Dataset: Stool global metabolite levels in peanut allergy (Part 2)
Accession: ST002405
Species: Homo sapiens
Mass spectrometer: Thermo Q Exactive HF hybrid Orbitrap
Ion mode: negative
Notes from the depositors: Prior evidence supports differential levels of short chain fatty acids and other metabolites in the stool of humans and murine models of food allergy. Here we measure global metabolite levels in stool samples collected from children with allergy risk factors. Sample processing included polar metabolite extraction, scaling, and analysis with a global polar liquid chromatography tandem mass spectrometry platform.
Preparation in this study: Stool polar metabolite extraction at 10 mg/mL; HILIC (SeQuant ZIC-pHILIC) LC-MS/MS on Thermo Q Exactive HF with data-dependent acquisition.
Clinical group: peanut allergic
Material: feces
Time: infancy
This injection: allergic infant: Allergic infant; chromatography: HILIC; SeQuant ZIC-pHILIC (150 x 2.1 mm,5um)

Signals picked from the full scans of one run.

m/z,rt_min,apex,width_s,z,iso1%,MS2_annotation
174.9854,0.05,4.9e5,7,-,-,
89.0383,0.08,4.6e5,7,-,-,
106.0401,0.10,4.0e5,6,-,-,
130.0864,0.13,4.4e6,11,1,2,
116.0706,0.13,3.3e6,11,1,2,
176.0711,0.13,1.6e6,4,1,5,
102.0550,0.13,7.9e5,7,1,2,
116.9276,0.13,7.5e5,5,-,-,
128.0346,0.13,4.6e5,7,-,-,
88.0394,0.15,2.8e6,11,1,1,
87.0441,0.15,2.8e6,12,1,2,
101.0597,0.15,2.0e6,11,1,2,
84.0080,0.15,1.6e6,11,1,1,
111.0190,0.15,1.3e6,12,1,3,
73.0284,0.15,7.8e5,13,-,-,
157.1227,0.15,6.5e5,21,1,6,
143.1070,0.15,5.8e5,18,1,5,
115.0756,0.15,4.5e5,14,-,-,
114.0552,0.15,3.9e5,12,1,5,
91.0389,0.17,6.3e5,6,1,2,
91.0210,0.23,2.6e6,170,1,1,
233.1658,0.30,8.7e5,132,1,8,
106.0401,1.00,3.4e5,12,-,-,
146.9651,1.77,6.5e5,142,-,-,
188.9389,2.40,4.8e5,136,-,-,
144.9746,2.42,7.3e5,148,1,2,
166.0537,2.42,5.7e5,146,-,-,
94.9795,2.44,1.6e6,172,-,-,
100.9846,2.44,1.1e6,157,-,-,
219.1752,2.67,1.1e6,156,-,-,
280.1245,2.75,2.1e6,15,2,23,
339.1999,2.78,2.5e6,13,1,15,
287.1142,2.78,7.5e5,16,-,-,
311.1689,2.80,2.3e7,15,1,17,C11-LAS; C17H28O3S [M-H]-
325.1845,2.80,1.2e7,13,1,16,
294.6197,2.80,6.2e6,14,2,25,
365.1641,2.80,4.7e6,11,1,11,
288.1220,2.80,1.7e6,13,2,24,
289.1299,2.80,6.4e5,15,2,27,
301.6273,2.80,4.6e5,16,2,37,
373.1688,2.80,3.2e5,13,1,20,
297.1532,2.82,1.4e7,13,1,13,
281.2488,2.82,4.2e6,15,1,13,
295.1119,2.82,6.3e5,16,-,-,
283.1374,2.82,4.2e5,11,1,12,
295.1372,2.82,3.2e5,14,1,12,
283.2643,2.82,3.2e5,29,1,25,
309.1532,2.82,3.1e5,18,-,-,
279.2331,2.85,4.7e6,14,1,14,
302.6170,2.85,2.1e6,16,2,21,
255.2330,2.85,7.3e5,16,1,13,
397.2053,2.85,7.0e5,14,-,-,
300.6377,2.85,5.6e5,18,2,30,
277.2174,2.85,4.7e5,18,-,-,
395.1897,2.85,3.7e5,16,1,24,
296.1193,2.88,8.0e5,21,2,21,
253.2172,2.88,6.9e5,14,1,15,
279.6144,2.91,4.5e6,14,2,20,
257.1759,2.93,8.7e6,12,1,10,
299.2592,2.93,4.5e6,15,1,13,
295.2281,2.93,1.4e6,13,1,17,
227.2012,2.93,9.5e5,15,1,14,
247.1354,2.93,5.9e5,15,2,25,
513.2893,2.93,5.6e5,18,-,-,
239.1199,2.93,4.5e5,14,-,-,
308.6351,2.93,3.9e5,16,2,41,
286.6222,2.93,3.7e5,16,2,34,
328.1622,2.96,2.0e7,17,2,33,
199.1700,2.96,1.4e7,14,1,10,
299.2018,2.96,1.1e7,14,1,14,
336.1595,2.96,3.0e6,25,2,30,
515.3051,2.96,2.2e6,15,1,27,
297.2436,2.96,1.7e6,15,1,15,
311.2226,2.96,8.9e5,14,1,21,
266.5881,2.96,8.3e5,15,2,20,
303.2331,2.96,7.9e5,21,1,22,
271.2280,2.96,6.8e5,12,1,22,
427.1794,2.96,6.4e5,15,1,25,
240.1277,2.96,6.4e5,14,2,21,
259.5804,2.96,5.3e5,14,2,26,
411.1846,2.96,4.9e5,13,1,25,
278.6064,2.96,4.2e5,17,2,32,
309.2069,2.96,3.5e5,15,1,20,
293.2123,2.96,3.4e5,17,1,22,
239.0753,2.96,3.2e5,14,2,33,
308.6516,2.96,3.2e5,15,-,-,
226.1121,2.99,8.7e7,15,2,27,
238.0774,2.99,7.2e6,14,2,17,
453.2320,2.99,6.1e6,14,1,18,
413.2004,2.99,1.1e6,14,1,23,
239.0851,2.99,7.3e5,14,2,18,
254.6227,2.99,6.8e5,15,2,27,
529.2839,2.99,4.8e5,17,1,32,
254.1252,2.99,3.5e5,17,-,-,
329.1597,2.99,3.5e5,18,2,39,
227.1103,3.02,3.2e6,14,2,22,
335.1518,3.02,3.5e5,25,-,-,
228.1174,3.02,3.2e5,17,2,36,
227.1195,3.05,1.2e7,15,2,22,
266.6064,3.05,2.1e6,14,2,21,
171.1385,3.05,1.9e6,12,1,8,
233.1197,3.05,1.6e6,14,2,26,
344.1569,3.05,8.7e5,38,1,9,
429.1950,3.05,7.8e5,20,1,25,
226.0499,3.05,6.9e5,18,2,14,
226.1725,3.05,6.6e5,14,2,25,
455.2475,3.05,6.0e5,14,1,25,
224.0965,3.05,3.8e5,14,2,23,
225.1044,3.08,2.7e6,19,2,20,
531.2999,3.08,2.2e6,15,1,24,
255.1331,3.08,1.8e6,19,2,32,
297.1273,3.08,1.3e6,18,2,26,
215.1650,3.08,1.1e6,12,1,14,C12H23O3-
232.1120,3.08,3.5e5,15,2,38,
246.0749,3.11,6.9e6,29,2,19,
443.1740,3.11,7.5e5,25,1,23,
298.1448,3.11,7.3e5,13,-,-,
342.6569,3.11,3.4e5,17,-,-,
157.1228,3.14,8.2e5,14,1,8,
232.0772,3.14,3.2e5,15,2,23,
245.0671,3.19,1.6e6,15,2,16,
243.1149,3.19,1.1e6,13,2,22,
368.1899,3.19,4.2e5,13,1,21,
287.6119,3.22,4.6e6,15,2,22,
305.1187,3.22,3.2e6,15,1,15,C20H17O3-
233.1018,3.22,2.1e6,20,2,19,
245.9359,3.22,2.0e6,12,1,5,
389.2700,3.22,1.4e6,15,1,19,
213.1041,3.22,1.1e6,17,2,19,
366.1745,3.22,3.4e5,17,1,21,
263.1306,3.25,9.3e5,17,2,22,
143.1071,3.25,6.3e5,17,-,-,
228.0732,3.25,4.3e5,13,2,17,
252.5727,3.27,2.2e6,12,1,3,
274.6041,3.27,1.1e6,17,2,19,
337.1674,3.27,8.6e5,20,1,7,
211.1450,3.29,1.2e6,12,1,7,
403.2490,3.29,5.6e5,21,1,24,
212.0963,3.33,9.1e5,14,2,20,
245.5647,3.33,7.6e5,12,2,23,
288.6196,3.33,6.0e5,15,2,26,
445.1902,3.36,9.2e5,15,1,22,
224.0617,3.36,4.6e5,14,2,23,
247.0728,3.36,4.1e5,27,-,-,
253.0645,3.38,1.2e7,13,2,19,
391.2857,3.38,8.3e6,13,1,19,
247.0826,3.38,1.7e6,13,2,17,
262.6202,3.38,8.4e5,15,2,32,
254.0624,3.38,6.5e5,13,2,19,
129.0914,3.38,5.5e5,9,-,-,
231.0516,3.38,4.1e5,13,-,-,
449.3272,3.38,3.5e5,15,1,29,
469.2264,3.41,2.3e6,13,1,24,
295.1555,3.41,1.3e6,11,2,29,
305.1245,3.41,1.1e6,13,2,33,
93.0335,3.41,9.6e5,11,-,-,
234.1097,3.44,5.9e7,13,2,25,
199.0760,3.44,3.9e7,13,1,11,
164.9774,3.44,2.2e6,9,-,-,
611.3798,3.44,1.1e6,15,1,47,
194.9882,3.44,8.6e5,9,-,-,
589.3029,3.44,7.6e5,13,1,41,
399.1480,3.44,6.6e5,13,1,21,
255.1137,3.44,5.5e5,9,-,-,
227.0712,3.44,5.2e5,15,-,-,
514.2840,3.44,3.6e5,15,1,32,
263.6280,3.47,1.4e6,11,2,23,
294.1478,3.47,1.3e6,13,2,43,
220.0977,3.47,8.6e5,9,-,-,
243.1708,3.47,7.1e5,9,-,-,
235.0546,3.47,6.6e5,13,2,24,
235.1172,3.50,4.4e8,10,2,28,
471.2421,3.50,3.2e7,10,1,20,
405.2646,3.50,2.3e7,10,1,20,
236.1152,3.50,1.6e7,8,2,20,
254.0721,3.50,4.5e6,11,2,26,
537.3436,3.50,1.5e6,9,1,28,
199.1448,3.50,1.3e6,9,-,-,
192.0620,3.50,1.1e6,9,-,-,
406.1352,3.50,1.1e6,10,1,27,
214.0933,3.50,9.9e5,9,2,13,
345.1645,3.50,8.9e5,13,2,36,
360.2388,3.50,6.2e5,10,-,-,
533.2426,3.50,5.8e5,13,1,29,
267.5957,3.50,5.5e5,8,-,-,
481.3170,3.50,4.9e5,9,-,-,
221.1014,3.50,4.8e5,15,2,23,
316.1583,3.50,4.5e5,9,-,-,
257.0964,3.50,4.3e5,13,-,-,
263.1400,3.50,3.9e5,8,-,-,
465.3218,3.50,3.7e5,21,1,35,
255.0799,3.50,3.6e5,10,-,-,
255.0699,3.50,3.5e5,11,-,-,
313.1195,3.50,3.5e5,10,-,-,
240.0742,3.50,3.2e5,9,-,-,
407.2804,3.54,7.7e7,10,1,19,
129.0547,3.54,2.6e7,8,1,3,
68.9946,3.54,1.5e7,6,-,-,
112.9626,3.54,6.8e6,12,-,-,
226.9782,3.54,6.7e6,6,1,2,
232.0591,3.54,2.6e6,10,-,-,
182.0453,3.54,1.3e6,10,-,-,
215.0651,3.54,1.1e6,6,-,-,
229.1556,3.54,1.1e6,8,-,-,
115.0753,3.54,1.0e6,15,-,-,
163.0395,3.54,9.7e5,8,-,-,
317.1508,3.54,8.2e5,10,-,-,
274.1502,3.54,8.0e5,6,-,-,
221.0832,3.54,7.9e5,10,2,19,
309.1012,3.54,7.5e5,8,-,-,
241.0991,3.54,7.0e5,8,2,25,
296.6165,3.54,7.0e5,13,2,31,
879.5274,3.54,6.4e5,6,-,-,
199.0877,3.54,6.2e5,6,-,-,
464.3009,3.54,6.0e5,8,-,-,
290.1429,3.54,5.1e5,8,-,-,
185.0542,3.54,4.8e5,6,-,-,
186.1129,3.54,4.4e5,8,-,-,
343.1489,3.54,4.3e5,35,-,-,
330.2035,3.54,4.0e5,8,-,-,
181.5859,3.54,3.8e5,6,-,-,
431.1374,3.54,3.5e5,8,-,-,
288.1269,3.54,3.3e5,6,-,-,
112.9845,3.57,5.1e8,15,1,2,
185.1289,3.57,1.8e7,13,1,5,
174.9853,3.57,1.2e7,11,1,2,
206.0818,3.57,3.5e6,10,1,14,N-acetylphenylalanine; C11H13NO3 [M-H]-
242.1067,3.57,1.7e6,12,2,39,
627.3750,3.57,1.5e6,8,1,51,
553.3380,3.57,8.6e5,10,1,27,
202.1079,3.57,7.6e5,10,-,-,
271.6250,3.57,7.1e5,8,-,-,
389.1507,3.57,6.3e5,11,-,-,
261.1241,3.57,5.4e5,17,-,-,
204.0695,3.57,4.5e5,8,-,-,
407.4270,3.57,3.6e5,8,-,-,
113.0060,3.60,6.2e6,12,-,-,
468.2460,3.60,4.5e5,8,-,-,
115.0755,3.60,3.8e5,11,-,-,
283.1551,3.63,8.6e5,14,-,-,
135.0443,3.63,6.0e5,25,-,-,
222.0911,3.63,5.0e5,20,-,-,
112.7004,3.63,4.8e5,13,-,-,
392.1200,3.63,4.6e5,29,-,-,
113.2697,3.63,4.6e5,11,-,-,
112.9628,3.66,3.8e6,10,-,-,
146.0240,3.66,2.6e6,11,1,6,
172.0973,3.66,1.4e6,35,1,13,
172.9907,3.69,2.9e7,13,1,4,
113.0061,3.69,3.4e6,5,-,-,
112.9639,3.72,1.1e6,10,-,-,
271.1357,3.72,3.6e5,21,-,-,
173.0315,3.72,3.1e5,13,-,-,
131.0704,3.75,1.1e8,32,-,-,
165.0550,3.75,7.5e7,29,-,-,
144.0448,3.75,6.7e5,14,-,-,
339.1040,3.75,4.2e5,22,-,-,
131.0973,3.79,1.3e6,16,1,6,
165.0931,3.79,7.9e5,14,-,-,
147.0445,3.79,7.8e5,24,-,-,
305.1201,3.79,7.2e5,21,-,-,
166.0583,3.82,7.1e6,27,1,3,
132.0737,3.82,6.4e6,28,1,5,
121.0285,3.82,6.1e6,13,1,4,
165.0177,3.84,5.8e5,8,1,15,
150.0011,3.87,1.1e7,14,1,3,
131.0438,3.87,1.1e6,7,1,7,
171.1132,3.89,1.0e7,23,1,6,
274.0390,3.89,3.7e5,17,-,-,
166.9778,3.91,3.5e5,13,-,-,
165.9783,3.94,3.7e7,14,1,6,
131.0429,3.94,9.9e5,23,1,6,
131.0972,3.94,9.1e5,13,-,-,
165.0926,3.94,5.8e5,9,-,-,
144.9748,3.98,3.4e5,146,-,-,
91.0210,4.01,2.7e6,142,-,-,
165.0178,4.03,3.7e5,8,-,-,
115.0390,4.10,4.4e6,27,1,2,
131.0437,4.12,5.0e5,11,-,-,
131.0979,4.15,4.5e5,10,-,-,
101.0597,4.19,5.2e6,45,-,-,
166.0540,4.19,3.5e5,53,-,-,
204.1238,4.26,1.9e7,28,1,9,
190.0539,4.26,1.3e6,48,1,5,N-acetyl-dl-methionine; C7H13NO3S [M-H]-
261.0620,4.26,7.7e5,44,-,-,
166.0979,4.28,2.1e6,21,-,-,
267.1199,4.28,9.5e5,23,-,-,
188.0924,4.28,6.9e5,51,1,6,
180.0154,4.31,1.2e6,27,1,3,
276.0006,4.35,7.1e5,16,1,8,
138.0190,4.35,4.5e5,28,-,-,
161.0448,4.43,4.9e6,39,-,-,
188.0349,4.43,2.0e6,38,1,5,
121.0285,4.50,1.6e6,31,1,4,
117.0780,4.50,3.6e5,5,-,-,
117.0314,4.54,4.1e5,8,-,-,
149.0270,4.59,3.5e6,32,1,2,
227.1398,4.59,6.9e5,112,-,-,
260.0236,4.66,2.6e6,16,1,5,
241.0830,4.66,2.2e6,21,1,7,
117.0326,4.66,3.6e5,11,-,-,
117.0775,4.68,6.0e5,15,1,6,
114.9355,4.68,3.7e5,14,-,-,
125.0347,4.70,6.4e6,35,1,2,
117.0316,4.70,5.8e5,11,-,-,
304.0787,4.70,5.6e5,24,1,10,
117.0547,4.75,4.6e7,32,1,6,
263.0231,4.75,9.1e5,16,1,7,
273.0915,4.75,4.1e5,129,-,-,
285.0728,4.75,3.2e5,23,-,-,
158.0816,4.77,2.0e6,41,-,-,
117.0320,4.80,5.2e5,7,1,5,
117.0317,4.83,5.3e5,9,1,5,
152.0821,4.87,2.4e7,26,-,-,
293.0340,4.87,5.1e6,25,1,6,
230.0127,4.87,8.8e5,18,1,6,
205.0714,4.90,1.8e6,30,1,5,
110.0714,4.92,1.2e6,24,1,4,
153.0855,4.96,1.6e6,22,-,-,
101.0234,4.96,8.9e5,25,-,-,
229.0807,4.99,4.2e5,35,-,-,
87.0293,5.04,4.1e5,5,-,-,
100.0394,5.06,7.6e5,20,1,3,
100.9847,5.06,5.7e5,95,-,-,
325.0888,5.08,6.5e5,24,1,10,
193.9947,5.08,5.4e5,22,1,5,
87.0294,5.16,5.0e5,10,1,5,
243.1149,5.18,3.9e6,47,2,21,
487.2372,5.18,3.7e5,32,-,-,
87.0587,5.20,5.1e5,9,-,-,
87.0296,5.22,3.4e5,4,-,-,
87.0441,5.26,3.3e7,32,1,5,
133.0499,5.31,5.3e5,22,1,4,
87.0295,5.31,4.7e5,10,-,-,
147.0654,5.38,8.3e6,40,1,3,
133.9909,5.38,8.6e5,12,1,2,
423.2753,5.38,6.7e5,85,1,24,
87.0587,5.38,3.7e5,8,-,-,
283.1549,5.44,5.5e5,22,2,40,
177.0222,5.44,4.2e5,22,1,8,
290.0629,5.47,6.0e5,18,1,8,
392.1198,5.47,5.1e5,45,1,17,
238.0718,5.49,3.4e5,21,-,-,
122.0237,5.52,9.6e6,26,-,-,
227.0671,5.52,2.7e6,18,1,6,
432.1410,5.52,1.2e6,17,-,-,
204.1195,5.52,9.6e5,6,-,-,
394.0925,5.59,1.6e6,16,1,12,
204.0128,5.59,1.1e6,7,1,12,
204.0663,5.61,1.2e8,21,1,13,
166.0172,5.64,1.2e7,19,1,2,
409.1404,5.64,1.8e6,15,1,20,C22H21N2O6-
188.0348,5.64,1.4e6,19,1,8,
195.0520,5.64,1.2e6,29,1,7,C7H7N4O3-
188.0923,5.64,4.5e5,32,-,-,
117.0548,5.64,4.4e5,24,-,-,
158.0605,5.64,3.7e5,19,-,-,
362.0776,5.64,3.7e5,17,1,15,
204.1183,5.66,1.2e6,13,1,13,
226.0481,5.66,6.0e5,21,1,10,
204.0152,5.66,5.7e5,7,1,12,
389.1199,5.70,3.7e5,23,1,21,
161.0074,5.73,8.2e5,12,1,6,
204.1205,5.73,5.0e5,11,-,-,
161.0820,5.75,8.6e5,17,1,7,
161.0448,5.79,8.4e7,26,1,7,
143.0343,5.79,5.3e5,16,1,9,
111.0189,5.81,2.6e7,18,1,3,
323.0982,5.81,3.7e5,16,1,12,
161.0811,5.88,8.0e5,20,-,-,
103.0390,5.90,2.5e7,24,1,3,
161.0079,5.90,7.5e5,11,1,7,
110.9976,5.90,3.3e5,19,-,-,
87.0077,5.95,5.1e6,32,-,-,
103.0583,5.95,3.3e5,9,-,-,
165.0410,5.97,4.2e6,16,1,3,
161.0083,6.00,4.2e5,7,-,-,
151.9840,6.02,4.3e5,17,1,4,
100.9846,6.05,6.2e5,35,-,-,
176.0381,6.08,3.7e6,36,1,3,
160.0611,6.08,4.7e5,24,-,-,
73.0395,6.10,4.4e5,9,-,-,
105.0548,6.10,4.2e5,12,-,-,
158.0818,6.10,3.9e5,26,1,6,
73.0170,6.14,1.2e6,9,-,-,
73.0397,6.17,9.6e5,4,-,-,
110.9747,6.22,5.0e6,16,-,-,
73.0397,6.26,1.6e6,13,-,-,
73.0172,6.26,1.4e6,7,-,-,
218.1031,6.29,3.9e6,25,1,6,pantothenic acid; C9H17NO5 [M-H]-
73.0175,6.29,1.4e6,7,1,6,
112.9846,6.29,5.2e5,21,-,-,
73.0400,6.34,1.7e6,5,1,4,
129.0185,6.36,5.0e5,19,1,8,
73.0284,6.39,1.3e8,21,1,4,
161.0811,6.39,5.4e5,6,-,-,
380.1559,6.39,3.2e5,12,1,26,
100.9845,6.39,3.2e5,12,-,-,
181.0929,6.39,3.2e5,10,-,-,
73.0398,6.44,1.6e6,8,1,5,
